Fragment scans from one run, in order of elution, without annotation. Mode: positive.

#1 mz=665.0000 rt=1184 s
m/z 95.0855 (55)
m/z 102.0523 (24)
m/z 109.1005 (27)
m/z 133.0852 (31)
m/z 219.1744 (26)
m/z 245.2447 (28)
m/z 307.2609 (115)
m/z 309.2763 (292)
m/z 311.2867 (36)
m/z 383.1378 (162)
m/z 439.1984 (414)
m/z 440.2036 (136)
m/z 495.2610 (1000)
m/z 496.2618 (375)
m/z 497.2714 (98)
m/z 551.3249 (114)

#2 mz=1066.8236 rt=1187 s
m/z 81.0701 (72)
m/z 92.0443 (139)
m/z 112.0457 (60)
m/z 139.9664 (60)
m/z 283.2606 (1000)
m/z 284.2628 (124)
m/z 309.2762 (774)
m/z 309.3103 (84)
m/z 310.2794 (115)
m/z 312.9782 (70)
m/z 471.0858 (78)
m/z 732.0977 (68)
m/z 887.8845 (69)

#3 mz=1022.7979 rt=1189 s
m/z 81.0698 (43)
m/z 95.0851 (57)
m/z 283.2603 (1000)
m/z 284.2634 (227)
m/z 309.2761 (466)
m/z 310.2782 (47)
m/z 321.2831 (47)
m/z 375.8381 (47)
m/z 548.0607 (47)
m/z 929.3307 (46)

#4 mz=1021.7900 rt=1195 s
m/z 81.0697 (44)
m/z 89.0597 (37)
m/z 95.0851 (72)
m/z 109.1010 (30)
m/z 121.0996 (28)
m/z 252.7637 (33)
m/z 283.2601 (1000)
m/z 284.2635 (170)
m/z 307.2603 (62)
m/z 309.2751 (403)
m/z 310.2760 (42)
m/z 412.1656 (35)
m/z 535.1553 (40)

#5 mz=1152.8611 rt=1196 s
m/z 283.2602 (1000)
m/z 284.2641 (213)
m/z 307.2605 (106)
m/z 802.2891 (69)

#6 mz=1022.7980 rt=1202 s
m/z 81.0700 (46)
m/z 92.0442 (155)
m/z 189.0639 (46)
m/z 204.2454 (47)
m/z 283.2602 (1000)
m/z 284.2638 (229)
m/z 309.2755 (664)
m/z 483.2526 (56)

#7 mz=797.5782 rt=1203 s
m/z 126.0580 (46)
m/z 178.1088 (61)
m/z 216.9717 (66)
m/z 227.1983 (310)
m/z 261.7141 (75)
m/z 306.2987 (78)
m/z 309.2755 (1000)
m/z 310.2781 (193)
m/z 427.9648 (85)
m/z 540.7211 (81)
m/z 570.8990 (112)
m/z 585.2449 (94)
m/z 612.5367 (90)
m/z 712.4649 (91)

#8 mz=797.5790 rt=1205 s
m/z 112.0752 (40)
m/z 138.9870 (40)
m/z 227.1985 (111)
m/z 309.2755 (1000)
m/z 310.2774 (157)
m/z 501.1334 (74)
m/z 656.4119 (79)
m/z 683.0676 (85)

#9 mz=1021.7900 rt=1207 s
m/z 78.0317 (28)
m/z 81.0697 (33)
m/z 83.0852 (42)
m/z 89.0592 (39)
m/z 95.0853 (40)
m/z 109.1006 (47)
m/z 121.0066 (30)
m/z 283.2602 (1000)
m/z 284.2636 (188)
m/z 307.2588 (58)
m/z 309.2750 (393)
m/z 313.7001 (27)
m/z 458.1003 (37)

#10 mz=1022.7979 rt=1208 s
m/z 81.0699 (32)
m/z 95.0853 (43)
m/z 97.0178 (24)
m/z 109.1004 (35)
m/z 239.1623 (36)
m/z 283.2605 (1000)
m/z 284.2637 (208)
m/z 307.2603 (47)
m/z 309.2755 (431)
m/z 310.2787 (119)
m/z 544.6085 (30)
m/z 546.2650 (31)
m/z 710.4703 (36)

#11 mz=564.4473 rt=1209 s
m/z 52.9512 (39)
m/z 57.0284 (42)
m/z 140.0806 (1000)
m/z 425.3718 (406)
m/z 426.3755 (115)

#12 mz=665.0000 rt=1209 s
m/z 92.0381 (84)
m/z 95.0853 (90)
m/z 144.9979 (45)
m/z 205.9512 (48)
m/z 210.1853 (45)
m/z 219.1715 (44)
m/z 255.1109 (51)
m/z 289.3480 (46)
m/z 291.3432 (45)
m/z 307.2602 (58)
m/z 309.2764 (317)
m/z 309.3086 (45)
m/z 327.0748 (49)
m/z 383.1361 (55)
m/z 439.2007 (434)
m/z 440.2033 (67)
m/z 487.1570 (53)
m/z 495.2611 (1000)
m/z 496.2639 (360)
m/z 497.2666 (86)
m/z 551.3243 (92)
m/z 552.3264 (58)

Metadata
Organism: Theonella swinhoei
Mass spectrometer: Q Exactive
Run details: material: whole sponge; strain: yellow chemotype
Project: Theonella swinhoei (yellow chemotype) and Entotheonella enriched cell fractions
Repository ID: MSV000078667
